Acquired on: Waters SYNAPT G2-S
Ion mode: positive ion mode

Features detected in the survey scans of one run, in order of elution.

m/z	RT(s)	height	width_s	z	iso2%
147.044	131	4.1e3	4	-	-
165.128	131	3.0e3	4	-	-
287.055	131	2.8e3	5	-	-
287.092	131	2.4e3	6	-	-
147.081	131	2.2e3	13	-	-
159.117	131	7.0e2	12	-	-
592.297	132	7.2e3	16	1	-
273.076	132	6.0e3	5	-	-
134.097	132	3.4e3	3	-	-
291.100	132	1.9e3	7	-	-
423.163	132	1.2e3	9	-	-
387.126	132	1.1e3	5	-	-
225.148	132	9.0e2	12	-	-
223.134	132	9.0e2	7	-	-
401.180	132	7.6e2	8	-	-
171.116	132	7.6e2	15	-	-
279.134	133	6.0e3	3	-	-
238.144	133	4.2e3	7	-	-
165.091	133	4.0e3	6	-	-
252.122	133	3.9e3	7	-	-
251.139	133	2.8e3	4	-	-
123.081	133	2.7e3	6	-	-
193.086	133	2.4e3	7	-	-
152.108	133	2.1e3	5	-	-
170.118	133	1.9e3	6	-	-
328.213	133	1.9e3	4	-	-
155.107	133	1.7e3	6	-	-
179.071	133	1.1e3	8	-	-
253.145	133	8.6e2	6	-	-
685.859	133	7.2e2	4	-	-
133.101	134	3.5e3	5	-	-
160.076	134	3.0e3	4	-	-
193.123	134	2.5e3	4	-	-
175.112	134	1.6e3	12	-	-
250.144	135	3.6e3	3	-	-
297.168	135	2.9e3	4	-	-
223.095	135	2.7e3	6	-	-
105.070	135	1.6e3	13	-	-
156.065	135	1.2e3	4	-	-
265.106	135	8.8e2	5	-	-
197.117	136	3.4e3	6	-	-
215.084	136	3.0e3	4	-	-
118.066	136	2.2e3	4	-	-
184.097	136	2.1e3	10	-	-
153.090	136	2.0e3	6	-	-
283.166	136	8.4e2	6	-	-
266.139	137	6.9e3	4	-	-
274.108	137	3.1e3	4	-	-
344.207	137	2.8e3	4	-	-
463.255	137	2.4e3	17	1	-
463.087	137	2.2e3	4	-	-
357.151	137	1.8e3	6	-	-
285.076	137	1.6e3	10	-	-
151.076	137	1.4e3	20	-	-
207.101	137	1.3e3	17	-	-
327.202	138	7.1e3	3	-	-
360.148	138	4.9e3	4	-	-
239.126	138	3.2e3	5	-	-
342.138	138	2.0e3	4	-	-
181.123	138	2.0e3	6	-	-
159.092	138	1.6e3	4	-	-
265.155	138	1.2e3	10	-	-
217.123	138	1.1e3	5	-	-
975.203	139	4.2e3	3	1	-
167.071	139	1.2e3	5	-	-
135.044	140	3.2e3	5	-	-
251.128	140	1.9e3	4	-	-
219.102	140	4.2e2	6	-	-
326.196	141	4.4e3	6	-	-
107.050	141	3.7e3	4	-	-
162.092	141	2.8e3	3	-	-
554.224	141	1.4e3	4	-	-
188.107	141	1.2e3	7	-	-
250.108	141	7.7e2	8	-	-
231.080	142	3.8e3	6	-	-
211.131	142	1.8e3	5	-	-
147.117	142	1.3e3	10	-	-
223.133	142	1.1e3	7	-	-
162.056	142	1.1e3	11	-	-
195.100	144	1.2e3	10	-	-
229.120	144	1.1e3	5	-	-
255.120	144	6.8e2	5	-	-
159.082	144	5.7e2	8	-	-
109.102	145	6.4e3	7	-	-
151.112	145	4.1e3	5	-	-
170.082	145	3.1e3	5	-	-
123.117	145	3.0e3	5	-	-
425.178	145	2.7e3	8	-	-
246.111	145	9.7e2	5	-	-
284.093	145	7.3e2	6	-	-
175.149	146	5.1e3	6	-	-
348.183	146	2.0e3	5	-	-
233.154	146	1.8e3	7	-	-
427.193	146	1.5e3	5	-	-
193.159	146	1.2e3	10	-	-
325.175	146	5.4e2	13	-	-
159.118	146	4.8e2	6	-	-
469.074	147	6.1e3	5	-	-
224.128	147	4.7e3	5	-	-
288.093	147	1.0e3	6	-	-
178.123	147	1.0e3	7	-	-
426.177	148	4.6e3	5	-	-
182.129	148	3.7e3	3	-	-
264.121	148	3.0e3	6	-	-
120.081	148	1.1e3	7	-	-
371.169	148	5.1e2	5	-	-
408.163	149	1.8e3	4	-	-
328.174	149	1.2e3	7	-	-
199.075	149	1.2e3	7	-	-
401.182	149	9.8e2	6	-	-
160.076	149	6.6e2	10	-	-
178.087	150	3.3e3	11	-	-
1035.224	150	3.1e3	4	-	-
150.092	150	2.5e3	10	-	-
369.152	150	2.1e3	3	-	-
132.081	150	1.7e3	12	-	-
241.105	150	1.0e3	9	-	-
1007.224	150	8.2e2	4	-	-
196.095	151	3.7e3	4	-	-
181.086	151	2.9e3	5	-	-
287.055	151	2.5e3	4	-	-
223.096	151	2.0e3	4	-	-
224.092	151	8.3e2	5	-	-
179.034	152	6.0e3	5	-	-
487.063	152	4.8e3	5	-	-
373.147	152	3.7e3	4	-	-
156.066	152	2.8e3	6	-	-
166.123	152	2.5e3	6	-	-
431.098	152	2.4e3	5	-	-
245.081	152	1.8e3	4	-	-
155.107	152	1.1e3	8	-	-
197.116	152	7.9e2	5	-	-
295.058	152	6.9e2	6	-	-
177.091	152	5.3e2	26	-	-
123.044	153	5.1e3	5	-	-
227.070	153	3.2e3	4	-	-
151.039	153	2.7e3	6	-	-
192.102	153	2.0e3	4	-	-
315.144	153	1.6e3	4	-	-
139.112	153	1.5e3	4	-	-
301.071	154	3.4e3	5	-	-
214.143	154	1.6e3	3	-	-
385.146	154	1.5e3	13	-	-
183.101	154	1.1e3	4	-	-
240.159	154	9.9e2	7	-	-
242.175	154	5.4e2	4	-	-
337.212	156	2.7e3	4	-	-
180.139	156	2.6e3	5	-	-
191.071	156	1.9e3	6	-	-
975.201	156	1.5e3	4	-	-
225.110	156	1.3e3	6	-	-
208.134	156	9.6e2	5	-	-
194.118	156	6.3e2	8	-	-
1005.215	157	1.4e3	7	-	-
265.155	157	1.1e3	5	-	-
292.157	157	8.8e2	4	-	-
299.128	157	5.0e2	11	-	-
221.117	157	4.5e2	8	-	-
174.092	158	6.3e3	4	-	-
186.092	158	2.8e3	4	-	-
130.051	158	2.0e3	4	-	-
247.133	158	9.4e2	9	-	-
173.082	158	9.0e2	3	-	-
254.138	158	4.8e2	6	-	-
188.071	159	5.2e3	4	-	-
371.131	159	5.2e3	3	-	-
160.076	159	3.9e3	3	-	-
173.118	159	3.3e3	3	-	-
207.065	159	3.2e3	4	-	-
118.066	159	2.2e3	4	-	-
130.066	159	2.2e3	3	-	-
146.060	159	1.8e3	4	-	-
251.128	159	1.4e3	10	-	-
267.120	159	1.1e3	6	-	-
253.144	159	9.5e2	9	-	-
209.117	159	9.0e2	36	-	-
144.082	159	8.6e2	7	-	-
245.154	159	6.5e2	7	-	-
413.178	159	5.5e2	7	-	-
167.070	159	4.2e2	16	-	-
266.137	160	7.0e3	6	-	-
244.154	160	5.2e3	4	-	-
123.117	160	4.6e3	4	-	-
169.122	160	3.3e3	3	-	-
491.805	160	2.4e3	4	-	-
235.133	160	1.7e3	6	-	-
196.134	160	1.4e3	6	-	-
297.168	160	1.0e3	6	-	-
195.101	160	9.5e2	6	-	-
193.133	160	8.8e2	7	-	-
221.154	160	6.4e2	51	-	-
187.112	160	5.1e2	7	-	-
264.121	161	6.8e3	6	-	-
447.092	161	4.2e3	5	1	-
287.055	161	2.9e3	4	-	-
167.107	161	2.7e3	7	-	-
151.112	161	2.6e3	6	-	-
280.096	161	8.9e2	10	-	-
293.043	161	8.5e2	12	-	-
193.159	161	6.3e2	11	-	-
173.133	162	3.2e3	5	-	-
177.055	162	2.0e3	7	-	-
219.138	162	1.4e3	11	-	-
204.102	162	1.2e3	6	-	-
191.143	162	1.1e3	13	-	-
181.123	162	9.5e2	10	-	-
131.086	162	8.8e2	11	-	-
273.167	162	8.1e2	11	-	-
287.147	163	3.9e3	7	-	-
351.017	163	1.4e3	17	-	-
181.086	163	1.1e3	10	-	-
117.071	163	5.2e2	10	-	-
269.137	164	4.1e3	6	-	-
223.132	164	1.1e3	8	-	-
179.118	164	1.1e3	7	-	-
163.076	164	7.2e2	10	-	-
383.132	164	6.6e2	6	-	-
165.127	164	5.9e2	19	-	-
161.107	165	2.3e3	3	-	-
303.086	165	1.7e3	4	-	-
234.149	165	9.7e2	5	-	-
293.137	165	6.4e2	11	-	-
120.081	165	4.9e2	4	-	-
186.092	166	3.4e3	4	-	-
174.058	166	2.6e3	4	-	-
190.087	166	1.5e3	4	-	-
120.996	166	1.5e3	4	-	-
193.086	166	1.2e3	8	-	-
309.132	166	6.0e2	5	-	-
176.071	166	5.7e2	9	-	-
189.092	166	5.5e2	6	-	-
287.055	168	5.1e3	4	-	-
385.148	168	2.5e3	4	-	-
667.297	168	2.0e3	4	-	-
207.100	168	9.7e2	6	-	-
233.117	168	9.5e2	29	-	-
369.152	168	6.9e2	4	-	-
331.172	168	6.6e2	7	-	-
501.173	169	4.6e3	4	-	-
285.148	169	3.1e3	4	-	-
107.050	169	3.0e3	5	-	-
159.081	169	1.8e3	3	-	-
147.081	169	1.5e3	6	-	-
153.055	169	9.5e2	6	-	-
207.138	169	9.1e2	7	-	-
121.065	169	6.5e2	12	-	-
221.117	169	6.4e2	15	-	-
137.060	169	5.5e2	16	-	-
229.142	169	4.1e2	9	-	-
133.102	170	3.8e3	6	-	-
409.183	170	3.7e3	4	-	-
285.076	170	3.1e3	4	-	-
119.086	170	3.1e3	4	-	-
189.128	170	1.6e3	5	-	-
239.129	170	1.4e3	4	-	-
423.163	170	1.3e3	6	-	-
171.119	170	1.1e3	5	-	-
195.102	170	9.6e2	5	-	-
233.153	170	8.3e2	5	-	-
191.107	171	3.3e3	4	-	-
266.138	171	2.9e3	5	-	-
237.148	171	2.8e3	7	-	-
255.160	171	1.9e3	4	-	-
177.128	171	8.4e2	6	-	-
123.081	171	5.4e2	39	-	-
194.119	171	4.9e2	9	-	-
371.167	172	2.0e3	5	-	-
371.206	172	1.5e3	5	-	-
163.112	172	1.5e3	5	-	-
306.132	172	1.5e3	4	-	-
175.112	172	1.3e3	7	-	-
193.123	172	1.3e3	5	-	-
147.117	172	1.2e3	8	-	-
214.086	172	1.1e3	9	-	-
149.133	172	8.4e2	9	-	-
295.188	172	8.2e2	4	-	-
862.450	172	5.7e2	7	3	-
153.091	172	4.3e2	7	-	-
401.142	172	3.5e2	8	-	-
235.108	173	5.8e3	3	-	-
491.119	173	5.3e3	3	-	-
213.185	173	5.2e3	6	-	-
427.169	173	4.6e3	6	-	-
268.155	173	3.2e3	4	-	-
331.127	173	3.1e3	4	-	-
134.097	173	3.1e3	4	-	-
197.117	173	2.1e3	4	-	-
315.086	173	1.6e3	4	-	-
149.060	173	8.2e2	6	-	-
316.120	173	4.1e2	17	-	-
370.222	173	4.0e2	7	-	-
240.159	174	1.9e3	5	-	-
249.149	174	1.6e3	4	-	-
179.107	174	1.6e3	5	-	-
231.138	174	5.7e2	6	-	-
121.102	175	5.8e3	7	-	-
447.091	175	4.4e3	4	-	-
195.175	175	4.4e3	6	-	-
107.086	175	2.9e3	7	-	-
387.163	175	2.5e3	5	-	-
389.217	175	2.5e3	6	-	-
135.117	175	2.0e3	7	-	-
235.168	175	1.7e3	5	-	-
264.122	175	1.6e3	8	-	-
203.128	175	9.8e2	8	-	-
185.117	175	8.3e2	27	-	-
223.094	175	7.6e2	7	-	-
157.123	175	6.6e2	4	-	-
321.170	175	6.2e2	6	-	-
245.153	175	5.7e2	12	-	-
170.060	176	6.0e3	4	-	-
267.157	176	1.9e3	4	-	-
153.055	176	7.3e2	5	-	-
317.103	176	5.7e2	5	-	-
237.113	176	5.6e2	11	-	-
487.062	177	5.7e3	5	-	-
226.144	177	4.5e3	5	-	-
123.044	177	4.0e3	7	-	-
151.039	177	2.2e3	6	-	-
311.161	177	1.9e3	4	-	-
431.097	177	1.4e3	6	-	-
394.197	178	1.0e3	7	-	-
130.050	180	5.9e3	4	-	-
412.197	180	5.5e3	5	-	-
308.152	180	4.2e3	5	-	-
140.107	180	3.2e3	6	-	-
151.076	180	2.8e3	5	-	-
330.136	180	2.3e3	6	-	-
111.081	180	1.7e3	7	-	-
297.167	180	1.3e3	5	-	-
401.143	180	8.5e2	4	-	-
207.101	180	7.8e2	9	-	-
223.134	180	5.0e2	7	-	-
130.066	181	6.6e3	5	-	-
149.097	181	2.5e3	7	-	-
269.172	181	2.3e3	9	-	-
241.144	181	2.0e3	5	-	-
248.131	181	1.5e3	10	-	-
309.167	181	1.3e3	7	-	-
231.138	181	9.2e2	4	-	-
264.121	182	4.9e3	4	-	-
297.076	182	3.5e3	4	-	-
125.097	182	3.4e3	4	-	-
612.229	182	3.3e3	4	-	-
191.143	182	2.1e3	6	-	-
167.107	182	2.0e3	10	-	-
139.113	182	1.8e3	4	-	-
257.081	182	1.8e3	5	-	-
461.108	182	1.5e3	4	-	-
181.123	182	1.1e3	6	-	-
401.160	182	8.8e2	4	-	-
265.107	182	6.9e2	6	-	-
209.154	183	1.4e3	5	-	-
295.152	183	1.3e3	7	-	-
385.185	183	6.8e2	4	-	-
219.138	184	4.7e3	4	-	-
211.170	184	9.5e2	10	-	-
177.092	184	6.9e2	10	-	-
266.175	184	4.3e2	4	-	-
227.072	185	8.2e2	7	-	-
188.072	185	4.6e2	4	-	-
435.113	186	7.1e3	4	-	-
465.074	186	3.9e3	4	-	-
464.067	186	3.6e3	4	-	-
783.115	186	1.6e3	4	-	-
193.159	186	1.2e3	7	-	-
181.086	187	2.9e3	4	-	-
149.060	187	2.1e3	5	-	-
413.215	187	1.2e3	7	-	-
121.065	187	7.4e2	5	-	-
667.296	188	4.4e3	4	-	-
153.018	188	2.2e3	4	-	-
471.090	188	2.0e3	4	-	-
588.135	188	1.1e3	4	-	-
267.158	188	5.2e2	17	-	-
181.050	188	4.7e2	8	-	-
279.134	189	4.8e3	4	-	-
276.127	189	1.2e3	4	-	-
257.073	189	9.8e2	6	-	-
346.168	189	7.0e2	8	-	-
293.020	189	4.3e2	12	-	-
199.076	189	4.1e2	18	-	-
135.081	190	1.4e3	5	-	-
105.070	190	1.2e3	5	-	-
311.143	190	9.7e2	4	-	-
350.163	190	8.0e2	4	-	-
372.145	190	6.3e2	5	-	-
226.144	191	7.1e3	4	-	-
277.047	191	2.6e3	20	-	-
436.160	191	2.6e3	3	-	-
193.123	191	2.6e3	4	-	-
151.112	191	2.1e3	4	-	-
253.144	191	1.5e3	8	-	-
293.136	191	1.3e3	5	-	-
225.149	191	1.1e3	4	-	-
333.144	191	5.8e2	7	-	-
288.124	191	5.0e2	11	-	-
147.045	191	4.6e2	4	-	-
332.153	191	4.5e2	4	-	-
271.060	192	3.7e3	6	-	-
